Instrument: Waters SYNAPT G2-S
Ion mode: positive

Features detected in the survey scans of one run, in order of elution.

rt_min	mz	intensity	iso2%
0.12	201.885	3.5e2	-
0.14	242.889	2.4e2	-
0.17	138.972	3.6e2	-
0.17	201.862	3.2e2	-
0.17	272.879	1.9e2	-
0.17	206.918	1.2e2	-
0.19	175.918	4.6e2	-
0.19	86.953	3.4e2	-
0.21	103.955	3.5e2	-
0.21	269.913	2.4e2	-
0.21	331.844	1.8e2	-
0.21	253.836	1.6e2	-
0.25	260.888	2.7e2	-
0.25	303.884	2.5e2	-
0.25	144.982	2.0e2	-
0.25	464.742	1.9e2	-
0.27	124.956	3.7e2	-
0.29	268.908	4.4e2	-
0.29	208.944	3.6e2	-
0.29	201.888	2.5e2	-
0.29	210.933	2.3e2	-
0.29	168.012	9.9e1	-
0.31	172.979	2.0e2	-
0.31	94.961	1.8e2	-
0.33	179.926	5.1e2	-
0.33	244.868	2.1e2	-
0.33	168.954	1.7e2	-
0.33	413.264	1.3e2	-
0.33	177.126	1.2e2	-
0.35	192.938	3.3e2	-
0.35	408.784	3.2e2	-
0.35	141.000	2.7e2	-
0.35	156.041	1.7e2	-
0.35	209.980	1.4e2	-
0.35	266.883	1.1e2	-
0.35	156.889	1.1e2	-
0.37	280.097	3.1e2	-
0.37	97.959	1.6e2	-
0.39	259.891	3.4e2	-
0.39	224.948	2.0e2	-
